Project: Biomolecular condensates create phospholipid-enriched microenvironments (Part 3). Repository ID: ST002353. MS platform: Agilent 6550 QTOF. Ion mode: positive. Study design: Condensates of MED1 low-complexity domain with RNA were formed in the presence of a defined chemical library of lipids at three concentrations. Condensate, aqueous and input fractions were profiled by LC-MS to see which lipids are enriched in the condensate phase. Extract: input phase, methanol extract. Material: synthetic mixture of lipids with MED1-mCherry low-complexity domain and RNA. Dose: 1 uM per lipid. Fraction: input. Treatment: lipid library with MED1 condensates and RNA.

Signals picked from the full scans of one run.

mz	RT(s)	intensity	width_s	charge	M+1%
229.143	117	2.0e4	32	-	-
287.222	117	1.9e4	18	-	-
277.249	117	1.9e4	27	-	-
349.346	117	1.8e4	39	-	-
629.152	117	1.7e4	9	-	-
192.087	117	1.7e4	12	-	-
161.095	117	1.7e4	23	-	-
211.169	117	1.6e4	25	-	-
363.361	117	1.5e4	23	-	-
197.153	117	1.3e4	30	-	-
302.238	117	1.3e4	29	-	-
254.141	117	1.2e4	30	-	-
229.197	117	1.2e4	15	-	-
229.178	117	1.2e4	25	-	-
369.301	117	1.2e4	26	-	-
288.209	117	1.2e4	5	-	-
242.180	117	1.0e4	27	-	-
275.256	117	9.6e3	4	-	-
297.278	118	2.9e4	58	-	-
195.137	118	2.8e4	15	-	-
273.172	118	2.8e4	21	-	-
213.149	118	2.7e4	40	-	-
149.059	118	2.6e4	23	-	-
279.160	118	2.6e4	18	-	-
271.226	118	2.5e4	35	-	-
291.263	118	2.5e4	29	-	-
327.289	118	2.5e4	42	-	-
313.158	118	2.4e4	13	-	-
342.226	118	2.4e4	38	-	-
263.233	118	2.3e4	57	-	-
432.239	118	2.3e4	63	-	-
311.294	118	2.2e4	42	-	-
272.223	118	2.1e4	23	-	-
278.181	118	1.9e4	37	-	-
199.133	118	1.9e4	25	-	-
327.254	118	1.9e4	37	-	-
167.107	118	1.8e4	25	-	-
266.176	118	1.8e4	8	-	-
203.105	118	1.8e4	22	-	-
211.132	118	1.8e4	33	-	-
301.239	118	1.8e4	33	-	-
329.270	118	1.7e4	29	-	-
199.169	118	1.7e4	34	-	-
223.168	118	1.7e4	35	-	-
256.263	118	1.7e4	16	-	-
332.184	118	1.6e4	6	-	-
239.199	118	1.6e4	34	-	-
121.051	118	1.5e4	31	-	-
249.221	118	1.5e4	21	-	-
258.208	118	1.5e4	22	-	-
273.207	118	1.4e4	28	-	-
109.100	118	1.4e4	32	-	-
372.316	118	1.4e4	34	-	-
265.252	118	1.4e4	22	-	-
279.230	118	1.4e4	32	-	-
169.086	118	1.4e4	31	-	-
259.193	118	1.4e4	24	-	-
220.142	118	1.3e4	16	-	-
289.249	118	1.3e4	24	-	-
327.078	118	1.3e4	17	-	-
232.155	118	1.3e4	18	-	-
346.259	118	1.2e4	28	-	-
185.117	118	1.2e4	27	-	-
227.129	118	1.2e4	30	-	-
356.319	118	1.2e4	28	-	-
256.194	118	1.2e4	30	-	-
254.212	118	1.2e4	11	-	-
202.143	118	1.2e4	6	-	-
232.118	118	1.1e4	10	-	-
191.106	118	1.1e4	11	-	-
195.102	118	1.1e4	7	-	-
318.225	118	1.1e4	23	-	-
372.239	118	1.0e4	11	-	-
256.231	118	9.9e3	11	-	-
201.111	118	9.8e3	8	-	-
383.318	118	9.8e3	25	-	-
207.137	118	9.1e3	6	-	-
283.226	119	2.9e4	63	-	-
173.083	119	2.8e4	19	-	-
285.207	119	2.5e4	49	-	-
325.273	119	2.3e4	43	-	-
370.258	119	2.2e4	37	-	-
243.159	119	2.1e4	37	-	-
309.171	119	2.1e4	38	-	-
323.185	119	2.0e4	41	-	-
355.320	119	2.0e4	42	-	-
267.195	119	1.9e4	37	-	-
246.171	119	1.9e4	22	-	-
183.101	119	1.8e4	22	-	-
171.137	119	1.7e4	39	-	-
181.122	119	1.7e4	35	-	-
267.159	119	1.7e4	32	-	-
307.201	119	1.7e4	26	-	-
325.309	119	1.7e4	36	-	-
225.184	119	1.6e4	33	-	-
369.336	119	1.5e4	35	-	-
243.196	119	1.5e4	32	-	-
217.107	119	1.5e4	21	-	-
165.090	119	1.4e4	28	-	-
197.117	119	1.4e4	30	-	-
370.333	119	1.4e4	30	-	-
155.071	119	1.4e4	27	-	-
261.241	119	1.3e4	28	-	-
301.208	119	1.3e4	29	-	-
353.340	119	1.3e4	30	-	-
385.331	119	1.2e4	30	-	-
265.214	119	1.2e4	29	-	-
137.095	119	1.2e4	27	-	-
374.290	119	1.2e4	27	-	-
274.202	119	1.2e4	27	-	-
298.278	119	1.1e4	26	-	-
219.173	119	1.0e4	27	-	-
186.077	119	1.0e4	14	-	-
155.105	119	1.0e4	8	-	-
157.087	119	1.0e4	11	-	-
298.201	119	9.5e3	24	-	-
311.256	120	3.0e4	59	-	-
299.222	120	2.1e4	42	-	-
339.289	120	1.8e4	32	-	-
267.229	120	1.8e4	35	-	-
251.198	120	1.7e4	19	-	-
265.181	120	1.7e4	36	-	-
341.270	120	1.6e4	34	-	-
95.085	120	1.6e4	38	-	-
210.116	120	1.6e4	38	-	-
357.297	120	1.5e4	33	-	-
286.239	120	1.4e4	31	-	-
383.352	120	1.4e4	29	-	-
215.127	120	1.4e4	29	-	-
275.164	120	1.4e4	24	-	-
259.157	120	1.4e4	33	-	-
219.104	120	1.4e4	28	-	-
300.256	120	1.4e4	33	-	-
255.125	120	1.3e4	31	-	-
199.096	120	1.3e4	27	-	-
295.262	120	1.3e4	32	-	-
322.294	120	1.2e4	27	-	-
386.328	120	1.2e4	26	-	-
309.279	120	1.2e4	32	-	-
281.209	120	1.2e4	18	-	-
358.297	120	1.1e4	28	-	-
193.122	120	1.0e4	13	-	-
270.170	120	1.0e4	28	-	-
583.414	120	1.0e4	25	-	-
281.176	120	9.8e3	9	-	-
307.262	120	9.4e3	8	-	-
323.295	120	9.2e3	24	-	-
186.113	120	9.0e3	6	-	-
400.344	120	9.0e3	22	-	-
207.065	121	3.0e4	45	-	-
301.141	121	1.9e4	14	-	-
367.991	121	1.7e4	33	-	-
89.070	121	1.7e4	30	-	-
314.271	121	1.7e4	36	-	-
123.080	121	1.5e4	27	-	-
342.303	121	1.4e4	32	-	-
328.287	121	1.3e4	34	-	-
123.044	121	1.2e4	15	-	-
305.270	121	1.2e4	30	-	-
198.185	121	1.2e4	21	-	-
243.123	121	1.2e4	28	-	-
427.378	121	1.2e4	28	-	-
241.145	121	1.1e4	9	-	-
213.113	121	1.0e4	23	-	-
402.321	121	9.6e3	23	-	-
296.201	121	9.3e3	16	-	-
934.640	122	1.9e4	39	-	-
330.264	122	1.4e4	33	-	-
253.179	122	1.4e4	34	-	-
214.122	122	1.3e4	6	-	-
353.304	122	1.3e4	33	-	-
684.562	122	1.2e4	11	-	-
397.368	122	1.1e4	27	-	-
399.345	122	1.0e4	30	-	-
388.304	122	9.9e3	25	-	-
398.364	122	8.8e3	10	-	-
148.060	123	2.8e4	13	-	-
832.636	123	2.1e4	17	-	-
341.196	123	1.7e4	35	-	-
249.185	123	1.7e4	34	-	-
536.416	123	1.5e4	17	-	-
285.133	123	1.3e4	32	-	-
250.131	123	1.3e4	17	-	-
360.274	123	1.1e4	26	-	-
706.453	123	1.1e4	25	-	-
414.287	123	1.0e4	22	-	-
384.349	123	9.2e3	11	-	-
556.442	123	9.0e3	8	-	-
209.187	124	1.3e4	19	-	-
302.197	124	1.1e4	27	-	-
411.382	124	9.7e3	12	-	-
114.091	124	9.7e3	14	-	-
355.285	125	1.6e4	34	-	-
935.644	125	1.3e4	30	-	-
395.388	125	9.9e3	24	-	-
318.086	125	9.8e3	18	-	-
381.372	125	8.8e3	17	-	-
344.211	125	8.4e3	15	-	-
218.102	126	2.7e4	17	-	-
346.010	126	2.3e4	42	-	-
354.285	126	1.5e4	33	-	-
287.126	126	1.1e4	9	-	-
833.640	126	1.1e4	10	-	-
176.091	127	2.2e4	17	-	-
585.430	127	1.6e4	36	-	-
166.096	127	1.3e4	5	-	-
569.435	127	1.2e4	30	-	-
156.954	127	8.8e3	9	-	-
195.136	128	1.9e4	24	-	-
328.212	128	1.8e4	39	-	-
367.358	128	9.9e3	27	-	-
732.546	128	9.9e3	6	-	-
728.588	129	1.9e4	19	-	-
600.467	129	1.0e4	17	-	-
604.472	129	9.4e3	23	-	-
269.976	129	8.0e3	12	-	-
372.239	129	7.6e3	11	-	-
341.304	130	2.5e4	43	-	-
290.919	130	8.6e3	7	-	-
610.124	131	2.5e4	5	-	-
122.096	131	2.2e4	40	-	-
639.150	131	1.7e4	4	-	-
403.085	131	1.4e4	4	-	-
196.046	131	1.2e4	12	-	-
700.557	131	1.0e4	13	-	-
337.312	131	8.3e3	11	-	-
373.950	131	8.1e3	8	-	-
461.363	132	1.1e4	15	-	-
202.107	132	8.5e3	12	-	-
209.163	133	2.3e4	4	-	-
359.315	133	1.8e4	24	-	-
230.117	133	8.9e3	4	-	-
191.104	133	8.6e3	6	-	-
191.091	133	8.1e3	6	-	-
468.475	133	8.1e3	12	-	-
241.145	133	7.6e3	11	-	-
235.131	133	7.5e3	7	-	-
224.165	134	2.0e4	32	-	-
268.014	134	8.2e3	9	-	-
722.507	134	6.6e3	5	-	-
221.176	135	1.1e4	13	-	-
660.515	135	7.3e3	7	-	-
791.592	136	1.6e4	18	-	-
35.058	136	9.0e3	13	-	-
100.075	136	8.2e3	7	-	-
440.444	136	7.7e3	12	-	-
417.961	136	7.3e3	5	-	-
233.190	137	1.1e4	11	-	-
376.342	137	1.0e4	13	-	-
388.393	137	8.3e3	6	-	-
580.442	137	8.2e3	13	-	-
295.973	137	7.4e3	6	-	-
313.983	138	1.5e4	15	-	-
374.377	138	1.2e4	10	-	-
550.627	138	1.0e4	5	-	-
249.220	138	1.0e4	4	-	-
259.191	138	9.3e3	11	-	-
369.254	138	9.2e3	21	-	-
346.346	139	1.8e4	13	-	-
543.145	139	1.5e4	10	-	-
289.182	139	8.1e3	8	-	-
337.315	139	7.7e3	8	-	-
333.324	139	7.7e3	5	-	-
402.408	139	7.5e3	6	-	-
222.148	140	2.3e4	29	-	-
234.186	140	2.0e4	10	-	-
331.283	140	1.4e4	21	-	-
644.495	140	8.4e3	13	-	-
372.349	140	8.4e3	10	-	-
134.081	141	2.8e4	15	-	-
530.224	141	2.2e4	10	-	-
876.662	141	1.5e4	13	-	-
360.362	141	1.4e4	16	-	-
360.320	141	1.1e4	15	-	-
158.082	142	1.7e4	16	-	-
507.148	142	1.2e4	8	-	-
488.177	142	1.2e4	7	-	-
531.489	143	1.2e4	5	-	-
480.512	143	1.2e4	5	-	-
503.457	144	2.2e4	5	-	-
537.138	144	1.3e4	10	-	-
332.292	144	1.2e4	11	-	-
208.135	145	2.5e4	25	-	-
424.450	145	1.8e4	6	-	-
242.052	145	1.7e4	4	-	-
326.378	145	1.7e4	4	-	-
628.613	145	1.6e4	4	-	-
396.419	146	2.4e4	5	-	-
332.331	146	2.3e4	16	-	-
267.124	146	1.9e4	38	-	-
223.120	146	1.6e4	10	-	-
198.149	147	2.0e4	19	-	-
290.248	147	1.8e4	5	-	-
276.231	148	1.9e4	6	-	-
256.263	149	2.8e4	5	-	-
948.720	149	2.8e4	13	-	-
264.196	149	2.2e4	37	-	-
163.075	150	3.0e4	6	-	-
368.254	150	2.6e4	57	-	-
816.641	152	2.9e4	16	-	-
236.127	153	2.0e4	48	-	-
291.266	158	3.0e4	27	-	-
213.150	158	2.5e4	21	-	-
279.161	159	2.3e4	21	-	-
271.191	159	2.2e4	12	-	-
209.155	160	3.0e4	31	-	-
241.180	160	3.0e4	41	-	-
263.234	160	2.8e4	21	-	-
747.566	160	2.2e4	9	-	-
257.176	161	1.9e4	7	-	-
213.185	162	2.4e4	21	-	-
236.099	165	2.0e4	18	-	-
370.259	166	2.0e4	13	-	-
236.165	169	2.5e4	71	-	-
992.746	169	2.0e4	7	-	-
307.202	169	1.9e4	6	-	-
217.105	172	2.7e4	11	-	-
212.152	172	2.6e4	8	-	-
832.636	172	1.9e4	6	-	-
218.104	173	2.9e4	11	-	-
250.144	173	1.8e4	8	-	-
89.071	176	2.7e4	16	-	-
149.031	180	2.8e4	17	-	-
321.323	180	2.4e4	18	-	-
269.257	181	2.2e4	14	-	-
326.212	181	2.2e4	13	-	-
213.194	181	2.1e4	15	-	-
255.241	181	2.0e4	9	-	-
901.237	182	2.5e4	70	-	-
352.064	182	2.4e4	13	-	-
354.240	182	2.0e4	6	-	-
208.179	184	2.3e4	16	-	-
307.207	184	2.0e4	38	-	-
59.067	185	1.9e4	6	-	-
177.097	187	2.2e4	13	-	-
254.184	187	2.0e4	10	-	-
89.078	189	2.8e4	19	-	-
279.216	192	2.0e4	15	-	-
208.170	196	2.3e4	53	-	-
876.662	196	2.2e4	6	-	-
213.187	197	2.0e4	8	-	-
149.024	199	2.2e4	37	-	-
177.090	201	2.1e4	18	-	-
209.157	203	2.4e4	116	-	-
241.217	204	2.0e4	27	-	-
268.106	204	2.0e4	4	-	-
89.071	205	2.7e4	123	-	-
232.119	206	2.4e4	11	-	-
263.234	207	1.9e4	10	-	-
321.316	208	2.0e4	18	-	-
122.096	210	2.1e4	9	-	-
279.207	210	2.0e4	26	-	-
238.146	212	2.2e4	19	-	-
331.260	217	2.2e4	23	-	-
291.263	217	2.2e4	123	-	-
122.096	228	2.2e4	25	-	-
127.016	231	2.3e4	7	-	-
878.641	237	2.2e4	22	-	-
901.237	243	1.9e4	14	-	-
149.023	244	2.2e4	22	-	-
415.212	249	2.3e4	61	-	-
1036.772	277	2.9e4	25	-	-
177.088	277	1.9e4	23	-	-
236.096	285	2.2e4	110	-	-
774.590	287	2.0e4	54	-	-
353.233	292	1.8e4	18	-	-
326.204	309	1.9e4	6	-	-
215.104	311	2.7e4	14	-	-
549.417	317	2.9e4	18	-	-
89.071	333	1.8e4	13	-	-
291.264	339	1.8e4	10	-	-
220.172	348	1.8e4	8	-	-
516.302	351	2.2e4	8	-	-
277.143	353	2.3e4	5	-	-
557.415	355	2.6e4	8	-	-
1096.793	357	1.8e4	4	-	-
173.092	380	1.9e4	13	-	-
1212.874	392	2.3e4	6	-	-
317.056	399	2.0e4	9	-	-
312.191	400	2.1e4	8	-	-
226.153	400	1.8e4	9	-	-
173.092	419	2.1e4	64	-	-
130.159	438	2.4e4	43	-	-
331.260	442	2.8e4	11	-	-
282.207	444	2.8e4	47	-	-
275.175	444	2.6e4	55	-	-
139.122	447	1.6e4	9	-	-
166.087	449	1.7e4	4	-	-
692.406	460	2.5e4	8	-	-
372.078	460	2.1e4	83	-	-
190.090	466	2.1e4	38	-	-
139.122	469	1.8e4	23	-	-
689.493	470	3.0e4	12	2	74
224.122	470	2.1e4	7	-	-
368.254	470	1.2e4	5	-	-
272.080	472	2.8e4	10	-	-
399.358	474	1.7e4	7	-	-
343.111	474	1.7e4	11	-	-
125.107	475	2.2e4	41	-	-
253.134	475	1.4e4	6	-	-
